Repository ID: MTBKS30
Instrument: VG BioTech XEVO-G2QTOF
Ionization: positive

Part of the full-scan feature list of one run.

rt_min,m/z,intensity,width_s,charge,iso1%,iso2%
12.14,275.127,1.6e2,7,-,-,-
12.14,337.203,1.2e2,6,-,-,-
12.17,353.207,3.2e2,6,-,-,-
12.17,111.020,2.7e2,9,-,-,-
12.17,202.179,2.2e2,9,-,-,-
12.17,143.123,1.8e2,15,-,-,-
12.17,191.961,1.7e2,23,-,-,-
12.17,189.956,1.7e2,9,-,-,-
12.17,88.075,1.2e2,10,-,-,-
12.18,240.159,2.5e2,12,-,-,-
12.18,277.100,2.1e2,10,-,-,-
12.18,226.171,1.8e2,5,-,-,-
12.19,235.178,2.0e2,12,-,-,-
12.19,422.305,1.3e2,5,-,-,-
12.20,415.185,1.3e2,6,-,-,-
12.20,112.018,1.2e2,14,-,-,-
12.21,187.125,2.0e2,8,-,-,-
12.21,125.082,1.2e2,8,-,-,-
12.22,321.138,2.0e2,9,-,-,-
12.22,338.343,1.8e2,8,-,-,-
12.22,565.144,1.6e2,8,-,-,-
12.22,429.237,1.6e2,4,-,-,-
12.22,254.146,1.4e2,3,-,-,-
12.23,379.151,1.5e2,3,-,-,-
12.23,143.127,1.4e2,3,-,-,-
12.23,103.955,1.2e2,6,-,-,-
12.23,363.156,1.8e2,3,-,-,-
12.23,429.004,1.7e2,2,-,-,-
12.23,102.091,1.5e2,7,-,-,-
12.23,100.072,1.2e2,13,-,-,-
12.23,290.142,1.1e2,5,-,-,-
12.24,351.189,3.5e2,8,-,-,-
12.24,409.184,1.4e2,4,-,-,-
12.24,149.020,1.4e2,5,-,-,-
12.24,204.138,1.3e2,2,-,-,-
12.24,401.194,1.2e2,4,-,-,-
12.25,354.409,2.8e2,7,-,-,-
12.25,200.161,2.1e2,5,-,-,-
12.25,337.216,1.5e2,11,-,-,-
12.25,231.104,1.4e2,9,-,-,-
12.26,142.095,1.2e2,3,-,-,-
12.27,254.153,2.3e2,4,-,-,-
12.27,231.093,1.5e2,3,-,-,-
12.27,399.199,1.2e2,6,-,-,-
12.28,207.161,2.0e2,4,-,-,-
12.28,136.021,1.7e2,4,-,-,-
12.28,347.183,1.2e2,7,-,-,-
12.28,200.165,1.8e2,7,-,-,-
12.31,236.967,3.3e2,5,-,-,-
12.31,353.210,2.5e2,8,-,-,-
12.31,415.182,1.7e2,3,-,-,-
12.31,129.063,1.6e2,7,-,-,-
12.32,124.089,3.6e2,8,-,-,-
12.32,351.198,3.4e2,5,-,-,-
12.32,383.179,1.9e2,8,-,-,-
12.32,191.956,1.8e2,7,-,-,-
12.32,275.131,1.3e2,6,-,-,-
12.33,254.156,3.3e2,4,-,-,-
12.33,379.145,1.6e2,5,-,-,-
12.34,254.147,2.0e2,5,-,-,-
12.34,235.189,1.3e2,5,-,-,-
12.34,184.984,1.2e2,9,-,-,-
12.34,233.078,1.4e2,3,-,-,-
12.34,277.106,1.4e2,3,-,-,-
12.34,143.123,1.3e2,8,-,-,-
12.35,225.162,3.2e2,4,-,-,-
12.35,207.166,1.2e2,5,-,-,-
12.36,231.093,2.2e2,2,-,-,-
12.36,149.024,1.8e2,5,-,-,-
12.36,189.961,1.5e2,4,-,-,-
12.36,337.210,1.4e2,7,-,-,-
12.37,182.187,1.3e2,3,-,-,-
12.38,465.337,1.4e2,5,-,-,-
12.39,254.153,2.8e2,9,-,-,-
12.39,236.955,1.8e2,4,-,-,-
12.39,100.073,1.6e2,6,-,-,-
12.39,202.182,1.4e2,12,-,-,-
12.39,150.931,1.3e2,2,-,-,-
12.40,536.156,2.1e2,2,-,-,-
12.40,354.397,1.4e2,9,-,-,-
12.40,338.342,1.1e2,7,-,-,-
12.41,231.098,2.2e2,6,-,-,-
12.41,207.156,1.5e2,5,-,-,-
12.41,275.124,1.5e2,7,-,-,-
12.42,537.167,2.6e2,6,-,-,-
12.42,136.021,1.8e2,7,-,-,-
12.42,570.361,1.7e2,5,-,-,-
12.42,122.922,1.5e2,7,-,-,-
12.42,429.243,1.5e2,7,-,-,-
12.42,338.335,1.1e2,15,-,-,-
12.45,335.188,3.4e2,9,-,-,-
12.46,569.354,2.7e2,4,-,-,-
12.46,142.095,1.8e2,4,-,-,-
12.46,379.148,1.8e2,6,-,-,-
12.46,537.185,1.3e2,7,-,-,-
12.47,226.178,2.3e2,6,-,-,-
12.47,379.156,1.5e2,8,-,-,-
12.47,538.167,1.5e2,7,-,-,-
12.48,383.188,1.6e2,6,-,-,-
12.48,381.154,1.5e2,5,-,-,-
12.48,561.087,1.3e2,8,-,-,-
12.48,149.026,1.1e2,5,-,-,-
12.49,100.075,2.1e2,6,-,-,-
12.49,233.076,1.9e2,7,-,-,-
12.49,337.218,1.3e2,10,-,-,-
12.50,536.147,1.8e2,3,-,-,-
12.50,129.068,1.2e2,8,-,-,-
12.50,354.410,2.0e2,7,-,-,-
12.50,340.357,1.6e2,5,-,-,-
12.50,537.158,1.6e2,2,-,-,-
12.51,428.997,1.9e2,14,-,-,-
12.51,565.148,1.7e2,3,-,-,-
12.51,337.207,1.4e2,3,-,-,-
12.51,121.063,1.4e2,9,-,-,-
12.52,335.195,3.5e2,4,-,-,-
12.52,247.110,1.1e2,2,-,-,-
12.53,198.148,1.8e2,4,-,-,-
12.54,365.174,3.6e2,8,-,-,-
12.54,139.914,2.2e2,13,-,-,-
12.54,413.173,2.1e2,7,-,-,-
12.54,191.960,1.8e2,6,-,-,-
12.54,425.155,1.2e2,7,-,-,-
12.55,235.186,1.3e2,5,-,-,-
12.55,142.098,1.1e2,9,-,-,-
12.55,353.210,3.1e2,5,-,-,-
12.55,235.176,2.7e2,6,-,-,-
12.55,111.022,1.8e2,7,-,-,-
12.55,184.985,1.6e2,7,-,-,-
12.55,422.298,1.5e2,5,-,-,-
12.55,391.276,1.2e2,5,-,-,-
12.56,171.150,3.6e2,7,-,-,-
12.56,187.121,1.2e2,6,-,-,-
12.59,351.196,3.8e2,8,-,-,-
12.59,381.166,2.9e2,4,-,-,-
12.59,182.191,1.3e2,9,-,-,-
12.59,189.955,1.3e2,4,-,-,-
12.59,279.093,1.2e2,4,-,-,-
12.59,277.104,1.2e2,6,-,-,-
12.60,365.152,2.3e2,5,-,-,-
12.60,103.955,2.1e2,6,-,-,-
12.60,350.176,1.5e2,7,-,-,-
12.60,427.154,1.2e2,5,-,-,-
12.61,236.143,3.4e2,5,-,-,-
12.61,200.164,2.1e2,4,-,-,-
12.61,207.157,1.5e2,9,-,-,-
12.61,369.188,1.3e2,6,-,-,-
12.61,240.157,3.4e2,9,-,-,-
12.61,367.184,2.5e2,8,-,-,-
12.62,254.153,3.9e2,10,-,-,-
12.62,202.183,1.9e2,10,-,-,-
12.63,429.003,2.6e2,6,-,-,-
12.63,233.075,1.5e2,3,-,-,-
12.63,198.148,1.5e2,2,-,-,-
12.64,226.177,3.7e2,7,-,-,-
12.64,171.147,3.2e2,2,-,-,-
12.64,86.080,1.8e2,4,-,-,-
12.64,103.132,1.6e2,4,-,-,-
12.64,347.187,1.5e2,7,-,-,-
12.65,111.091,1.4e2,4,-,-,-
12.65,140.108,1.3e2,3,-,-,-
12.66,226.182,1.9e2,7,-,-,-
12.67,202.179,2.5e2,4,-,-,-
12.67,232.812,1.4e2,4,-,-,-
12.67,231.098,1.8e2,4,-,-,-
12.67,233.080,1.6e2,7,-,-,-
12.67,129.065,1.4e2,9,-,-,-
12.68,143.124,1.9e2,10,-,-,-
12.69,367.179,2.7e2,5,-,-,-
12.69,337.220,1.5e2,3,-,-,-
12.69,139.917,1.4e2,4,-,-,-
12.69,281.298,1.2e2,4,-,-,-
12.69,70.064,1.2e2,6,-,-,-
12.70,353.199,2.0e2,6,-,-,-
12.70,100.076,1.6e2,9,-,-,-
12.73,367.192,2.9e2,4,-,-,-
12.73,363.162,2.2e2,6,-,-,-
12.73,428.994,2.1e2,7,-,-,-
12.73,122.924,1.2e2,7,-,-,-
12.73,122.094,1.1e2,5,-,-,-
12.74,365.169,3.7e2,5,-,-,-
12.74,191.959,1.7e2,6,-,-,-
12.74,381.173,1.4e2,8,-,-,-
12.75,233.075,1.5e2,4,-,-,-
12.76,225.164,2.4e2,5,-,-,-
12.76,251.189,1.4e2,6,-,-,-
12.77,275.989,1.2e2,8,-,-,-
12.78,382.929,2.1e2,4,-,-,-
12.80,92.504,2.8e2,5,-,-,-
12.80,69.994,2.1e2,6,-,-,-
12.80,117.961,1.8e2,6,-,-,-
12.82,99.510,2.6e2,6,-,-,-
12.83,159.965,1.6e2,6,-,-,-
12.86,137.961,3.6e2,4,-,-,-
12.86,125.962,2.0e2,9,-,-,-
12.86,160.980,1.4e2,4,-,-,-
12.87,137.965,3.8e2,7,-,-,-
12.87,115.965,2.6e2,2,-,-,-
12.87,108.962,1.8e2,2,-,-,-
12.87,154.969,3.3e2,5,-,-,-
12.87,183.964,2.8e2,4,-,-,-
12.87,242.984,2.6e2,4,-,-,-
12.87,158.004,2.3e2,6,-,-,-
12.87,110.521,2.3e2,8,-,-,-
12.87,111.984,1.6e2,2,-,-,-
12.88,141.953,3.1e2,10,-,-,-
12.88,242.980,2.4e2,2,-,-,-
12.88,140.953,2.3e2,4,-,-,-
12.88,199.992,1.6e2,6,-,-,-
12.88,137.989,1.4e2,5,-,-,-
12.89,153.961,2.3e2,5,-,-,-
12.89,151.981,1.7e2,5,-,-,-
12.89,158.988,1.6e2,2,-,-,-
12.90,176.952,2.8e2,3,-,-,-
12.90,168.997,1.5e2,6,-,-,-
12.90,143.039,1.4e2,3,-,-,-
12.90,138.979,1.1e2,2,-,-,-
12.90,160.984,2.6e2,2,-,-,-
12.90,183.972,1.8e2,2,-,-,-
12.90,102.011,1.2e2,6,-,-,-
12.91,249.913,3.5e2,2,-,-,-
12.91,250.913,1.1e2,1,-,-,-
12.91,160.981,3.3e2,2,-,-,-
12.91,243.886,2.9e2,2,-,-,-
12.91,258.913,2.8e2,4,-,-,-
12.91,354.842,2.8e2,3,-,-,-
12.91,201.976,2.5e2,3,-,-,-
12.91,253.909,2.1e2,2,-,-,-
12.92,258.886,3.2e2,3,-,-,-
12.92,286.907,3.0e2,3,-,-,-
12.92,353.831,2.3e2,2,-,-,-
12.92,199.975,2.0e2,2,-,-,-
12.92,280.913,1.4e2,5,-,-,-
12.92,224.987,1.4e2,3,-,-,-
12.92,286.879,1.2e2,2,-,-,-
12.92,149.930,2.1e2,4,-,-,-
12.92,166.987,2.0e2,2,-,-,-
12.92,258.893,1.9e2,3,-,-,-
12.92,161.982,1.4e2,1,-,-,-
12.93,253.906,2.4e2,4,-,-,-
12.93,213.891,2.4e2,3,-,-,-
12.93,171.994,2.2e2,3,-,-,-
12.93,147.932,1.8e2,3,-,-,-
12.93,280.919,1.4e2,3,-,-,-
12.93,158.007,1.2e2,2,-,-,-
12.94,242.892,3.0e2,7,-,-,-
12.94,255.919,2.7e2,3,-,-,-
12.94,242.984,2.1e2,11,-,-,-
12.94,193.009,1.3e2,2,-,-,-
12.94,186.982,2.1e2,3,-,-,-
12.94,283.906,1.8e2,3,-,-,-
12.94,213.887,1.7e2,8,-,-,-
12.94,124.955,1.6e2,2,-,-,-
12.94,239.889,1.5e2,2,-,-,-
12.94,130.007,1.5e2,7,-,-,-
12.94,108.022,1.5e2,2,-,-,-
12.95,140.951,2.4e2,8,-,-,-
12.96,239.894,1.6e2,7,-,-,-
12.96,153.010,1.4e2,9,-,-,-
12.96,91.499,1.2e2,6,-,-,-
12.96,180.985,1.2e2,5,-,-,-
12.96,183.961,1.1e2,5,-,-,-
12.97,144.978,2.8e2,4,-,-,-
12.97,188.959,1.6e2,7,-,-,-
12.97,151.977,1.1e2,5,-,-,-
12.98,169.963,3.4e2,12,-,-,-
12.98,155.970,2.4e2,5,-,-,-
12.98,109.022,2.1e2,9,-,-,-
12.98,115.964,1.8e2,12,-,-,-
12.98,140.958,1.7e2,6,-,-,-
13.01,186.979,3.3e2,8,-,-,-
13.01,156.966,2.3e2,6,-,-,-
13.01,111.518,1.4e2,6,-,-,-
13.01,174.953,1.4e2,5,-,-,-
13.03,98.511,3.7e2,7,-,-,-
13.03,200.995,2.8e2,4,-,-,-
13.03,111.969,2.5e2,6,-,-,-
13.03,137.986,2.2e2,7,-,-,-
13.03,112.955,1.3e2,8,-,-,-
13.04,199.985,3.7e2,6,-,-,-
13.04,193.927,2.3e2,6,-,-,-
13.04,126.955,1.6e2,5,-,-,-
13.05,111.984,2.7e2,8,-,-,-
13.05,219.928,2.1e2,10,-,-,-
13.05,172.955,1.9e2,16,-,-,-
13.05,186.986,1.7e2,7,-,-,-
13.05,149.983,1.6e2,9,-,-,-
13.06,180.989,2.5e2,7,-,-,-
13.06,147.969,2.4e2,11,-,-,-
13.06,158.003,2.0e2,12,-,-,-
13.06,113.016,1.7e2,7,-,-,-
13.06,181.977,1.7e2,11,-,-,-
13.07,137.966,1.7e2,3,-,-,-
13.07,200.967,1.3e2,9,-,-,-
13.09,90.008,1.4e2,14,-,-,-
13.09,170.966,1.3e2,11,-,-,-
13.09,156.988,1.2e2,3,-,-,-
13.09,88.508,1.2e2,11,-,-,-
13.10,199.988,3.9e2,19,-,-,-
13.10,127.971,1.7e2,16,-,-,-
13.10,186.990,1.6e2,6,-,-,-
13.10,242.893,1.3e2,7,-,-,-
13.11,275.890,1.3e2,12,-,-,-
13.11,303.888,1.2e2,5,-,-,-
13.14,114.967,2.3e2,11,-,-,-
13.15,96.961,3.6e2,10,-,-,-
13.15,159.961,2.8e2,6,-,-,-
13.15,140.995,2.0e2,16,-,-,-
13.15,169.998,1.2e2,8,-,-,-
13.15,259.892,1.2e2,11,-,-,-
13.17,182.964,2.8e2,5,-,-,-
13.17,114.971,1.5e2,10,-,-,-
13.19,163.939,1.7e2,4,-,-,-
13.20,96.959,3.8e2,6,-,-,-
13.21,241.882,2.2e2,8,-,-,-
13.21,195.995,2.2e2,8,-,-,-
13.21,141.983,1.9e2,6,-,-,-
13.21,147.930,1.3e2,9,-,-,-
13.22,126.960,1.5e2,7,-,-,-
13.22,155.970,1.2e2,11,-,-,-
13.22,139.988,1.2e2,8,-,-,-
13.23,112.956,1.3e2,7,-,-,-
13.24,97.969,3.9e2,11,-,-,-
13.24,186.987,1.4e2,5,-,-,-
13.24,171.150,1.3e2,21,-,-,-
13.24,185.965,1.2e2,6,-,-,-
13.27,182.960,3.7e2,21,-,-,-
13.27,145.929,3.6e2,5,-,-,-
13.27,242.423,1.2e2,5,-,-,-
13.27,156.971,1.2e2,5,-,-,-
13.28,153.128,1.9e2,5,-,-,-
13.28,131.965,1.2e2,7,-,-,-
13.29,128.971,2.8e2,15,-,-,-
13.29,180.991,1.9e2,5,-,-,-
13.29,90.007,1.2e2,3,-,-,-
13.30,195.992,1.2e2,3,-,-,-
13.31,258.885,3.8e2,8,-,-,-
13.31,143.957,3.6e2,5,-,-,-
13.31,202.954,1.7e2,3,-,-,-
13.31,89.937,1.1e2,6,-,-,-
13.32,186.980,2.8e2,7,-,-,-
13.33,275.888,2.2e2,3,-,-,-
13.34,184.963,1.6e2,10,-,-,-
13.34,193.924,1.6e2,3,-,-,-
13.34,115.964,1.2e2,12,-,-,-
13.35,142.957,3.2e2,13,-,-,-
13.35,199.990,2.1e2,8,-,-,-
13.35,99.968,1.2e2,3,-,-,-
13.37,97.970,3.5e2,10,-,-,-
13.37,202.952,2.1e2,4,-,-,-
13.37,183.989,1.9e2,5,-,-,-
13.38,145.953,1.6e2,14,-,-,-
13.41,111.022,2.2e2,3,-,-,-
13.41,149.930,1.6e2,4,-,-,-
13.42,187.960,1.7e2,6,-,-,-
13.43,112.956,1.1e2,6,-,-,-
13.43,146.934,2.5e2,3,1,17,-
13.43,156.963,2.1e2,5,-,-,-
13.43,112.952,1.6e2,6,-,-,-
13.44,275.887,1.3e2,2,-,-,-
13.46,141.980,1.3e2,2,-,-,-
13.46,258.888,2.2e2,3,-,-,-
13.46,180.989,1.1e2,6,-,-,-
13.47,180.993,1.2e2,3,-,-,-
13.48,241.890,1.8e2,2,-,-,-
13.48,131.927,1.4e2,2,-,-,-
13.48,139.984,1.2e2,3,-,-,-
13.48,171.989,2.4e2,4,-,-,-
13.48,275.891,1.1e2,7,-,-,-
13.49,186.977,1.4e2,3,-,-,-
13.50,156.965,2.6e2,6,-,-,-
13.50,258.882,2.3e2,3,-,-,-
13.51,128.969,1.5e2,4,-,-,-
13.52,163.961,1.4e2,4,-,-,-
13.52,131.968,1.4e2,6,-,-,-
13.52,153.126,1.2e2,4,-,-,-
13.55,258.886,2.8e2,3,1,15,-
13.55,241.880,1.8e2,3,-,-,-
13.55,126.972,1.5e2,4,-,-,-
13.56,169.979,1.4e2,4,-,-,-
13.56,184.985,2.9e2,7,-,-,-
13.57,143.953,2.8e2,4,-,-,-
13.57,262.863,1.5e2,4,-,-,-
13.59,241.881,1.9e2,3,-,-,-
13.59,263.864,1.4e2,3,-,-,-
13.59,186.977,1.2e2,4,-,-,-
13.60,169.976,1.7e2,1,-,-,-
13.60,154.991,1.5e2,5,-,-,-
13.60,169.964,1.2e2,5,-,-,-
13.61,182.959,3.1e2,4,-,-,-
13.61,258.885,2.7e2,2,-,-,-
13.61,187.960,1.5e2,9,-,-,-
13.62,110.019,1.8e2,2,-,-,-
13.62,146.933,2.2e2,4,-,-,-
13.63,145.954,2.2e2,2,-,-,-
13.63,100.934,1.4e2,5,-,-,-
13.63,163.965,1.2e2,1,-,-,-
13.65,107.950,3.4e2,8,-,-,-
13.65,161.973,2.1e2,2,-,-,-
13.65,171.998,1.6e2,2,-,-,-
13.65,276.896,1.4e2,2,-,-,-
